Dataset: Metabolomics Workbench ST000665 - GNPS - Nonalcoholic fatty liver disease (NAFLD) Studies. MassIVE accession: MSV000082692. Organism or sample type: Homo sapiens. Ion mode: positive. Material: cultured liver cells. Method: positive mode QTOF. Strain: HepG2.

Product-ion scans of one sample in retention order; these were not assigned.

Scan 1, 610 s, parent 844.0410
w (up to 5%): 599.4764
m (5 to 25%): 339.2870 / 519.4402 / 523.4791 / 545.4494 / 545.4634 / 547.4686 / 549.4874 / 577.5101 / 601.5153 / 603.5253 / 785.5882 / 825.7100 / 827.7310
s (over 25%): 184.0734 / 521.4537 / 571.4676 / 573.4837 / 575.5014 / 825.6780

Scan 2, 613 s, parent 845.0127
w (up to 5%): 233.1897 / 339.2874 / 603.5292
m (5 to 25%): 313.2746 / 523.4677 / 549.4830 / 571.4690 / 599.5012 / 601.5142 / 827.7029
s (over 25%): 521.4515 / 545.4494 / 547.4672 / 573.4836 / 575.4997 / 577.5143

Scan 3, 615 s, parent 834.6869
w (up to 5%): 237.2226 / 265.2540
m (5 to 25%): 521.4552 / 537.4882 / 577.5159 / 591.5319 / 817.7235 / 832.0748
s (over 25%): 535.4683 / 547.4702 / 549.4843 / 561.4848 / 563.4989 / 575.4991 / 589.5164 / 603.5320

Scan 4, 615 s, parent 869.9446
w (up to 5%): 327.2924 / 523.4897 / 552.5110
m (5 to 25%): 184.0746 / 237.2203 / 265.2515 / 311.2522 / 313.2771 / 339.2870 / 521.4493 / 537.4711 / 537.4937 / 577.5187 / 591.5106 / 591.5331 / 599.4974 / 601.5149 / 601.5275 / 787.6609 / 817.7410
s (over 25%): 535.4677 / 547.4709 / 549.4877 / 561.4850 / 563.4980 / 575.5004 / 589.5226 / 603.5342

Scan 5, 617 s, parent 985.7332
m (5 to 25%): 116.9698 / 903.7349
s (over 25%): 195.0362 / 985.7338

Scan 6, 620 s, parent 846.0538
w (up to 5%): 239.2385 / 563.5043
m (5 to 25%): 313.2755 / 521.4550 / 547.4712 / 575.4981
s (over 25%): 523.4673 / 549.4825 / 551.4993 / 573.4839 / 577.5139

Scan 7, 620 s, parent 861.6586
w (up to 5%): 538.4870 / 591.5329 / 859.0076
m (5 to 25%): 339.2895 / 536.4750 / 549.4866 / 550.4883 / 573.4872 / 574.4890 / 577.5157 / 578.5201 / 587.5001 / 592.5372 / 601.5167 / 602.5205 / 603.5322 / 616.5359 / 844.7418
s (over 25%): 561.4857 / 562.4889 / 563.5014 / 564.5043 / 575.5011 / 576.5049 / 588.5045 / 589.5171 / 590.5207 / 604.5359

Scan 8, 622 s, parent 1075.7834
m (5 to 25%): 116.9678 / 881.7396
s (over 25%): 195.0369 / 1075.7806

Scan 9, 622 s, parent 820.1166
w (up to 5%): 519.4172
m (5 to 25%): 175.1151 / 521.4390 / 523.4517 / 537.5074 / 547.4620 / 548.4537 / 551.4788 / 551.5237 / 575.5112 / 591.5385
s (over 25%): 523.4769 / 547.4826 / 549.4848 / 551.5129

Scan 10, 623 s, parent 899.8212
w (up to 5%): 290.2549 / 629.5450 / 896.8958
m (5 to 25%): 271.2409 / 289.2521 / 311.2565 / 339.2883 / 340.2913 / 574.4872 / 577.5143 / 578.5170 / 599.4982 / 601.5141 / 602.5163 / 603.5289 / 604.5329 / 625.5131 / 626.5156 / 627.5292 / 630.5482 / 864.7411
s (over 25%): 575.4989 / 576.5017 / 600.5018 / 628.5328 / 882.7544

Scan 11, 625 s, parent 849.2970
w (up to 5%): 313.2745 / 547.4715 / 832.7433
m (5 to 25%): 551.5020 / 552.5045 / 603.5319 / 604.5362
s (over 25%): 549.4839 / 550.4883 / 575.4996 / 576.5042 / 577.5139 / 578.5189

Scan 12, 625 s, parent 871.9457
w (up to 5%): 125.0003 / 548.4844 / 813.6837
m (5 to 25%): 184.0733 / 547.4735 / 549.4912 / 573.4851 / 575.5097 / 576.5106 / 597.4940 / 599.5018 / 601.5176 / 813.5931 / 853.6710 / 853.7902
s (over 25%): 603.5392 / 853.7244

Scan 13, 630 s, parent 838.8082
m (5 to 25%): 536.4740 / 537.4817 / 549.4858 / 563.4988 / 577.5120 / 592.5323 / 593.5364
s (over 25%): 538.4878 / 539.4901 / 550.4868 / 551.4926 / 552.5016 / 553.5049 / 564.5026 / 565.5066 / 566.5173 / 567.5217 / 578.5178 / 579.5212

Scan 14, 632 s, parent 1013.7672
m (5 to 25%): 116.9686 / 855.7250 / 914.8778
s (over 25%): 195.0359 / 931.7611 / 1013.7634

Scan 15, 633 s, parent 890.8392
w (up to 5%): 631.5527
m (5 to 25%): 564.5033 / 565.5076 / 576.5037 / 577.5105 / 578.5208 / 579.5233 / 592.5345 / 593.5368 / 602.5202 / 616.5336 / 617.5384 / 618.5505 / 619.5530 / 873.7736
s (over 25%): 589.5153 / 590.5197 / 591.5228 / 603.5288 / 604.5350 / 605.5383

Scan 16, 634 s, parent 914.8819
w (up to 5%): 339.2886 / 563.5011 / 575.4985
m (5 to 25%): 591.5314 / 601.5157 / 617.5468 / 627.5314 / 643.5606 / 879.7679 / 897.7831
s (over 25%): 589.5143 / 603.5307 / 615.5300 / 629.5466

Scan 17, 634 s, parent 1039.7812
m (5 to 25%): 116.9697 / 881.7763 / 986.7608
s (over 25%): 195.0382 / 881.7473

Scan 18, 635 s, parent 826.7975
w (up to 5%): 523.4684
m (5 to 25%): 524.4716 / 525.4771 / 551.4999 / 580.5342 / 581.5389
s (over 25%): 552.5041 / 553.5077

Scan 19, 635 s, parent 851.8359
w (up to 5%): 849.0484
m (5 to 25%): 549.4850 / 579.5311 / 580.5320 / 605.5460 / 606.5502 / 834.7562
s (over 25%): 550.4888 / 551.4989 / 552.5012 / 577.5134 / 578.5169

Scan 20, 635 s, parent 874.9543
w (up to 5%): 271.2427
m (5 to 25%): 289.2523 / 313.2720 / 549.4856 / 552.5034 / 573.4858 / 578.5184 / 579.5317 / 857.7571
s (over 25%): 551.4998 / 575.4996 / 577.5151 / 601.5143 / 603.5317 / 605.5444

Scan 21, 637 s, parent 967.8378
w (up to 5%): 603.5260 / 642.5383 / 681.5848 / 882.7010 / 907.7796 / 950.7828
m (5 to 25%): 59.0643 / 882.7502
s (over 25%): 967.8319

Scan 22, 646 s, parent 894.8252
w (up to 5%): 563.5005 / 565.5153 / 567.5171 / 568.5255 / 577.5114 / 578.5141 / 579.5255 / 580.5226 / 581.5298 / 604.5316 / 608.5543 / 609.5561 / 619.5552 / 620.5560 / 621.5565 / 877.7928 / 892.0082
m (5 to 25%): 591.5279 / 592.5311 / 593.5353 / 594.5395 / 595.5421 / 605.5382 / 606.5399 / 607.5409
s (over 25%): 894.8219

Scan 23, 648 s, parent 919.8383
w (up to 5%): 577.5170 / 590.5234 / 591.5270 / 592.5304 / 593.5379 / 594.5436 / 603.5280 / 604.5314 / 605.5398 / 606.5386 / 607.5596 / 616.5328 / 617.5447 / 629.5547 / 630.5543 / 631.5551 / 632.5613 / 633.5771 / 634.5766 / 645.5685 / 646.5718 / 902.8087 / 916.8893
m (5 to 25%): 59.0639 / 618.5507 / 619.5515 / 620.5536
s (over 25%): 919.8336

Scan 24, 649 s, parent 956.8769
w (up to 5%): 606.5485 / 627.5309 / 658.5801 / 659.5858
m (5 to 25%): 339.2901 / 340.2935 / 577.5160 / 579.5225 / 603.5303 / 628.5338 / 629.5414 / 630.5532 / 654.5508 / 682.5831 / 683.5833 / 685.6008 / 921.8133 / 953.7769
s (over 25%): 578.5172 / 604.5353 / 605.5385 / 631.5579 / 632.5651 / 633.5688 / 655.5615 / 656.5656 / 657.5699 / 939.8229

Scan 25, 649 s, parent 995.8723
w (up to 5%): 696.5865 / 913.7925 / 935.7562 / 992.6223
m (5 to 25%): 59.0637 / 910.7830
s (over 25%): 995.8658

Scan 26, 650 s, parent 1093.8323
w (up to 5%): 116.9707 / 605.5438 / 659.5905 / 899.8015 / 998.7479
m (5 to 25%): 879.8154 / 899.7236 / 909.7952 / 935.7965 / 935.8292 / 998.7883 / 1028.8053 / 1028.8467 / 1076.7960
s (over 25%): 195.0371 / 1093.8168

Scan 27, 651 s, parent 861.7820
w (up to 5%): 562.5243 / 576.5092 / 589.5607 / 590.5502 / 604.5294
m (5 to 25%): 551.5017 / 607.5657
s (over 25%): 577.5156 / 579.5316 / 605.5474 / 861.7747

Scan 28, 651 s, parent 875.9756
w (up to 5%): 601.5250
m (5 to 25%): 339.2907 / 577.5183 / 578.5210 / 602.5190 / 858.7556
s (over 25%): 575.5021 / 576.5049 / 603.5333 / 604.5328

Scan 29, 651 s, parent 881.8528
w (up to 5%): 552.5010 / 609.5668
m (5 to 25%): 553.5070 / 577.5153 / 605.5449
s (over 25%): 578.5201 / 579.5233 / 580.5299 / 581.5382 / 582.5410 / 606.5504 / 607.5538 / 608.5572

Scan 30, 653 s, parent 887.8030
w (up to 5%): 564.5435 / 577.5167 / 579.5308 / 604.5370 / 614.5607 / 616.5678 / 631.5601
m (5 to 25%): 603.5268
s (over 25%): 605.5451 / 887.7980
